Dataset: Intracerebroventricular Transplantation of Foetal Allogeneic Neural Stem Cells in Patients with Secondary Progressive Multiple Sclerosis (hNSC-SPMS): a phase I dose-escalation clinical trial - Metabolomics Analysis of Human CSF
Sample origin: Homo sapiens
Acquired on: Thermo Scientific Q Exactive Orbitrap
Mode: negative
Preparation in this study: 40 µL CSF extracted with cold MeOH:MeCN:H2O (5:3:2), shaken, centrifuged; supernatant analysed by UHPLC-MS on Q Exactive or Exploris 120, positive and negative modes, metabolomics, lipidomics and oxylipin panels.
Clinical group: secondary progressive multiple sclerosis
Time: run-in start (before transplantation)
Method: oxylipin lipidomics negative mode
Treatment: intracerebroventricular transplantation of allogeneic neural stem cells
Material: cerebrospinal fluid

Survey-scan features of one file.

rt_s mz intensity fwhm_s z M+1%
35 193.9259 9.6e4 3 - -
35 428.9485 9.1e4 1 - -
35 360.9617 8.4e4 1 - -
35 192.9281 7.8e4 3 - -
35 173.0297 6.7e4 5 - -
35 748.8705 2.9e5 2 1 34
35 326.9032 2.8e5 2 - -
35 171.0265 2.7e5 3 - -
35 365.8879 2.3e5 2 - -
35 329.9016 2.0e5 2 - -
35 378.9179 1.8e5 2 - -
35 582.8793 1.6e5 2 - -
35 258.9157 1.5e5 2 - -
35 462.8780 1.5e5 2 - -
35 598.8530 1.5e5 2 - -
35 650.8664 1.4e5 2 - -
35 406.9671 1.4e5 2 - -
35 328.9037 1.2e5 2 - -
35 254.9261 1.2e5 2 - -
35 433.8753 1.2e5 2 - -
35 297.9005 1.1e5 2 - -
35 446.9056 1.0e5 2 - -
35 261.9140 1.0e5 2 - -
35 501.8628 8.9e4 2 - -
35 420.9828 7.9e4 2 - -
35 464.8780 7.5e4 2 - -
35 342.8726 7.1e4 2 - -
35 129.9745 6.0e4 2 - -
35 171.0014 4.7e4 2 - -
35 186.0777 4.5e4 4 - -
35 236.1403 4.4e4 10 - -
35 142.9950 4.2e4 2 - -
35 463.0410 4.1e4 2 - -
35 439.8881 4.0e4 2 - -
35 120.0190 3.4e4 3 - -
35 182.0813 3.1e4 2 - -
36 360.9740 3.1e5 3 - -
36 292.9867 2.7e5 3 - -
36 564.9371 2.2e5 2 - -
36 396.8907 1.7e5 2 - -
36 718.8539 1.4e5 2 - -
36 307.0024 1.3e5 2 - -
36 768.8992 1.2e5 2 - -
36 530.8657 1.1e5 2 - -
36 666.8402 1.0e5 2 - -
36 734.8280 1.0e5 2 - -
36 224.0314 8.8e4 5 - -
36 782.9146 8.4e4 2 - -
36 322.9137 8.3e4 2 - -
36 601.8509 8.3e4 2 - -
36 196.9712 7.2e4 2 - -
36 569.8504 7.2e4 2 - -
36 465.8758 7.2e4 2 - -
36 533.8639 7.2e4 2 - -
36 669.8387 7.1e4 2 - -
36 371.9011 6.6e4 2 - -
36 358.9583 5.9e4 2 - -
36 668.8407 5.4e4 2 - -
36 398.8863 5.4e4 2 - -
36 239.0147 5.1e4 2 - -
36 760.8359 5.0e4 2 - -
36 410.8599 4.8e4 2 - -
36 548.8579 4.6e4 1 - -
36 562.9211 3.9e4 1 - -
36 392.8952 3.6e4 3 - -
36 428.9612 2.5e5 2 - -
36 632.9252 2.4e5 2 - -
36 496.9499 2.1e5 2 - -
36 700.9124 1.4e5 2 - -
36 213.0848 1.3e5 3 - -
36 194.9729 1.1e5 3 - -
36 224.9989 1.0e5 3 - -
36 553.0232 8.3e4 2 - -
36 349.0605 8.1e4 2 - -
36 714.9270 7.7e4 2 - -
36 600.8537 6.7e4 2 - -
36 222.0491 6.7e4 2 - -
36 736.8288 5.4e4 2 - -
36 603.9089 5.2e4 2 - -
36 154.9951 5.1e4 2 - -
36 336.9418 5.0e4 2 - -
36 304.9478 4.6e4 2 - -
36 747.8690 1.5e5 2 2 50
36 646.9397 1.3e5 2 - -
36 786.8410 1.1e5 2 - -
36 649.0164 6.6e4 2 - -
36 713.8755 6.5e4 1 - -
36 784.9918 5.2e4 2 - -
37 782.3640 1.3e5 2 2 51
37 173.1035 1.1e5 3 - -
37 145.0971 1.0e5 3 - -
37 417.0479 9.8e4 2 - -
37 485.0347 8.9e4 2 - -
37 131.0813 7.5e4 3 - -
37 756.9847 7.4e4 2 - -
37 161.0710 4.3e4 4 - -
37 154.0974 3.3e4 1 - -
37 526.8667 3.1e5 1 - -
37 662.8408 2.4e5 1 - -
38 726.6530 3.1e5 1 - -
38 334.8514 3.0e5 2 - -
38 332.8544 3.0e5 1 - -
38 292.8177 2.6e5 5 - -
38 654.6716 2.5e5 1 - -
38 292.8527 2.5e5 2 - -
38 294.8146 2.4e5 4 - -
38 342.9132 2.2e5 2 - -
38 606.6505 1.6e5 1 - -
38 352.7733 1.6e5 4 - -
38 268.8611 1.1e5 2 - -
38 704.5987 2.9e5 2 - -
38 266.8640 2.9e5 6 - -
38 206.9077 2.8e5 6 - -
38 272.9289 2.8e5 7 - -
38 708.5911 2.7e5 2 - -
38 120.9535 2.6e5 5 - -
38 408.7697 2.5e5 6 - -
38 213.0486 2.3e5 2 - -
38 208.9048 2.3e5 6 - -
38 644.6418 2.1e5 2 - -
38 594.6718 1.9e5 2 - -
38 764.5547 1.9e5 1 - -
38 350.8110 1.8e5 2 - -
38 274.9261 1.6e5 2 - -
38 652.6299 1.6e5 1 - -
38 164.9263 1.5e5 2 - -
38 400.8719 1.4e5 1 - -
38 516.7890 1.4e5 1 - -
38 164.9084 1.4e5 4 - -
38 574.7478 1.3e5 1 - -
38 214.9698 1.3e5 3 - -
38 326.8198 1.3e5 3 - -
38 386.9249 1.1e5 1 - -
39 264.8669 2.9e5 4 - -
39 596.6220 2.5e5 4 - -
39 756.5220 2.5e5 6 - -
39 324.8227 2.3e5 6 - -
39 594.6247 2.3e5 6 - -
39 478.7067 2.2e5 2 - -
39 264.9273 2.2e5 4 - -
39 634.6129 2.0e5 7 - -
39 468.7252 1.8e5 6 - -
39 322.8255 1.5e5 7 - -
39 538.6631 1.4e5 3 - -
39 480.7046 1.4e5 6 - -
39 526.6838 2.6e5 7 - -
39 260.9634 2.2e5 6 - -
39 748.4901 2.1e5 5 - -
39 624.6747 1.9e5 6 - -
39 700.5587 1.9e5 6 - -
39 536.6659 1.7e5 4 - -
39 122.9507 1.5e5 2 - -
39 642.6007 2.9e5 4 - -
39 599.5991 2.4e5 5 - -
39 254.8983 2.1e5 6 - -
39 590.5888 1.9e5 5 - -
39 662.5722 1.4e5 2 - -
39 717.5147 1.2e5 3 - -
40 634.5687 2.7e5 4 - -
40 260.9791 2.4e5 7 - -
40 728.6429 2.2e5 6 - -
40 687.5364 2.2e5 5 - -
40 658.5554 2.2e5 5 - -
40 472.6729 2.0e5 5 - -
40 312.7969 2.0e5 5 - -
40 754.5255 2.0e5 6 - -
40 556.7630 1.8e5 6 - -
40 600.5972 1.6e5 2 - -
40 702.5108 1.4e5 4 - -
40 742.5016 1.4e5 3 - -
40 352.7622 1.3e5 2 - -
40 670.6074 1.2e5 4 - -
40 737.4612 2.8e5 4 - -
40 624.5838 2.8e5 5 - -
40 594.5848 2.7e5 5 - -
40 492.8131 2.6e5 5 - -
40 657.5588 2.6e5 5 - -
40 154.0611 2.3e5 16 - -
40 707.4848 2.3e5 4 - -
40 648.1284 2.0e5 7 - -
40 380.8902 1.8e5 7 - -
40 279.8332 1.4e5 6 - -
40 524.6401 1.3e5 3 - -
40 741.4799 2.5e5 4 - -
40 316.7909 2.4e5 5 - -
40 252.9011 2.2e5 5 - -
40 296.8006 1.8e5 6 - -
40 196.0720 1.8e5 7 - -
40 219.0333 1.6e5 6 - -
40 642.5564 1.4e5 3 - -
40 770.4607 1.4e5 3 - -
41 318.9375 3.0e5 6 - -
41 501.0863 2.5e5 8 - -
41 612.7251 2.5e5 8 - -
41 530.6311 2.5e5 5 - -
41 292.8066 2.5e5 6 - -
41 340.7363 2.5e5 4 - -
41 575.1061 2.1e5 5 - -
41 254.8379 2.0e5 6 - -
41 410.7206 2.0e5 5 - -
41 466.6814 1.9e5 4 - -
41 587.5734 1.9e5 3 - -
41 346.7275 1.7e5 3 - -
41 659.5552 1.6e5 6 - -
41 672.6807 1.5e5 6 - -
41 743.4767 1.4e5 2 - -
41 262.9759 1.4e5 7 - -
41 704.5096 1.3e5 4 - -
41 224.8188 1.3e5 3 - -
41 624.5626 3.2e5 4 - -
41 764.4431 3.0e5 4 - -
41 582.5563 2.6e5 5 - -
41 692.5270 2.4e5 5 - -
41 628.5366 2.3e5 4 - -
41 596.5821 2.3e5 4 - -
41 696.4761 2.2e5 5 - -
41 638.5179 2.2e5 4 - -
41 763.4464 2.1e5 4 - -
41 655.5156 2.1e5 4 - -
41 226.8157 1.8e5 4 - -
41 711.5014 1.8e5 2 - -
41 719.1494 1.8e5 5 - -
41 657.5132 1.8e5 2 - -
41 706.4835 1.7e5 5 - -
41 732.5581 1.6e5 5 - -
41 752.4368 1.5e5 3 - -
41 524.5972 1.1e5 2 - -
41 554.7661 3.1e5 7 - -
41 314.7940 3.1e5 5 - -
41 684.4946 2.9e5 4 - -
41 652.5440 2.8e5 5 - -
41 593.5864 2.8e5 4 - -
41 404.6861 2.8e5 4 - -
41 767.4383 2.6e5 3 - -
41 112.9217 2.4e5 5 - -
41 518.6520 2.3e5 5 - -
41 670.6843 2.3e5 8 - -
41 632.5287 2.3e5 4 - -
41 655.5390 2.3e5 4 - -
41 304.7650 2.3e5 4 - -
41 108.9005 2.2e5 4 - -
41 464.6419 2.2e5 4 - -
41 423.0738 2.2e5 7 - -
41 248.9781 2.1e5 5 - -
41 248.8032 2.1e5 4 - -
41 690.4848 1.9e5 3 - -
41 244.8693 1.8e5 4 - -
41 258.8324 1.8e5 6 - -
41 614.7219 1.8e5 5 - -
41 336.8346 1.6e5 4 - -
41 334.7476 1.6e5 2 - -
41 460.6935 1.4e5 3 - -
41 408.8591 1.4e5 4 - -
41 739.4569 1.4e5 2 - -
42 141.9176 3.2e5 5 - -
42 294.8035 3.0e5 6 - -
42 246.8061 2.9e5 4 - -
42 625.5612 2.8e5 5 - -
42 732.4702 2.8e5 5 - -
42 456.6542 2.7e5 4 - -
42 681.5246 2.2e5 3 1 68
42 622.5655 2.1e5 4 - -
42 110.8975 1.9e5 3 - -
42 400.7379 1.9e5 5 - -
42 674.6002 1.8e5 5 - -
42 698.4743 1.6e5 2 - -
42 412.7176 1.5e5 4 - -
42 630.5313 1.5e5 2 - -
42 742.4525 1.4e5 6 - -
42 730.5625 1.3e5 5 - -
42 194.9723 3.1e5 5 - -
42 795.4209 2.6e5 4 - -
42 144.9537 2.6e5 4 - -
42 514.6133 2.5e5 4 - -
42 672.5137 2.4e5 5 - -
42 672.6037 2.1e5 6 - -
42 644.5533 2.1e5 5 - -
42 306.7622 2.1e5 4 - -
42 656.5146 2.0e5 4 - -
42 494.7346 1.8e5 4 - -
42 195.0503 1.7e5 9 - -
42 222.9986 1.7e5 4 - -
42 368.8609 1.7e5 4 - -
42 334.8381 1.7e5 3 - -
42 410.8562 1.7e5 2 - -
42 675.5106 1.7e5 3 - -
42 582.5988 1.7e5 4 - -
42 550.7724 1.7e5 6 - -
42 244.8091 1.6e5 5 - -
42 162.9769 1.5e5 3 - -
42 144.9661 1.3e5 3 - -
42 595.5831 2.9e5 4 - -
42 185.9930 2.8e5 4 - -
42 592.5656 2.8e5 4 1 54
42 588.5714 2.7e5 4 - -
42 646.5281 2.7e5 4 - -
42 186.9406 2.6e5 3 - -
42 448.8018 2.3e5 6 - -
42 616.6424 2.3e5 5 - -
42 510.6227 2.2e5 4 - -
42 436.7756 2.2e5 5 - -
42 651.5460 2.2e5 4 - -
42 566.7161 2.1e5 6 - -
42 187.0370 1.8e5 6 - -
42 350.9007 1.7e5 4 - -
42 219.0448 1.6e5 6 - -
42 450.7990 1.6e5 3 - -
42 627.5356 1.5e5 2 - -
42 398.6947 1.5e5 5 - -
42 392.7063 1.4e5 4 - -
42 303.0829 1.4e5 2 - -
42 260.9509 1.3e5 4 - -
42 133.8858 1.2e5 3 - -
42 682.6331 1.2e5 2 - -
43 111.0074 2.9e5 9 - -
43 237.0017 2.8e5 3 - -
43 740.4545 2.8e5 4 - -
43 279.0390 2.1e5 8 - -
43 247.0435 2.0e5 4 - -
43 228.9928 1.7e5 3 - -
43 145.0131 1.7e5 3 - -
43 275.0538 1.7e5 7 - -
43 247.0305 1.5e5 4 - -
43 162.9947 1.5e5 5 - -
43 224.9792 1.5e5 3 - -
43 388.8746 1.4e5 1 - -
43 612.6486 2.7e5 5 - -
43 388.8461 2.6e5 6 - -
43 508.7573 2.0e5 6 - -
43 132.0554 1.9e5 3 - -
43 163.0238 1.6e5 7 - -
43 334.8825 1.6e5 2 - -
43 130.0398 3.0e5 4 - -
43 142.9974 2.5e5 3 - -
43 534.7154 2.3e5 3 - -
43 175.0134 2.2e5 2 - -
43 274.9262 1.5e5 4 - -
43 538.6632 1.4e5 3 - -
43 124.0503 1.3e5 4 - -
43 574.7480 1.2e5 2 - -
43 540.7509 2.5e5 2 - -
43 149.0443 1.9e5 4 - -
43 600.7065 1.9e5 2 - -
43 708.5932 1.8e5 3 - -
43 538.7536 1.6e5 2 - -
43 704.5988 1.4e5 2 - -
43 656.6682 1.4e5 2 - -
43 364.8774 1.3e5 2 - -
43 358.8427 1.1e5 1 - -
44 598.7094 2.8e5 2 - -
44 482.7923 2.4e5 3 - -
44 120.0554 2.1e5 4 - -
44 151.0250 2.0e5 8 - -
44 131.0334 1.9e5 6 - -
44 658.6653 1.7e5 2 - -
44 340.9163 1.7e5 3 - -
44 480.7949 1.6e5 2 - -
44 151.0600 1.6e5 3 - -
44 130.9429 1.4e5 3 - -
44 716.6235 1.2e5 2 - -
44 294.8150 1.1e5 4 - -
44 726.6468 9.2e4 2 - -
44 274.8958 8.8e4 2 - -
44 100.9322 1.5e5 4 - -
44 201.0341 1.5e5 4 - -
44 542.7488 1.5e5 2 - -
44 422.8361 1.4e5 2 - -
44 199.0185 1.3e5 5 - -
44 424.8340 1.1e5 2 - -
44 240.9285 1.1e5 1 - -
44 207.0504 1.6e5 7 - -
44 115.0387 1.4e5 9 - -
44 118.0496 1.1e5 3 - -
44 721.1470 7.2e4 2 - -
44 561.5896 7.1e4 3 - -
45 215.3612 1.7e5 3 - -
45 115.9194 1.3e5 7 - -
45 125.0344 9.1e4 3 - -
45 352.7735 8.9e4 5 - -
45 789.4685 8.1e4 3 - -
45 498.8049 6.5e4 3 - -
45 267.0734 6.8e4 4 - -
45 164.9263 1.3e5 3 - -
45 185.9806 8.6e4 3 - -
45 238.8915 8.3e4 2 - -
45 133.8858 7.8e4 5 - -
45 514.6122 5.7e4 4 - -
46 154.8974 2.9e5 9 - -
46 156.8944 2.0e5 5 - -
46 272.8119 6.0e4 2 - -
46 256.0594 4.6e4 1 - -
46 180.0657 1.1e5 5 - -
46 126.9023 6.5e4 4 - -
46 183.0151 3.7e4 3 - -
46 228.9522 5.4e4 3 - -
46 243.9310 5.0e4 4 - -
46 622.7391 4.6e4 2 - -
46 566.7781 3.8e4 2 - -
47 136.8904 3.0e5 3 - -
47 339.8976 2.2e5 2 - -
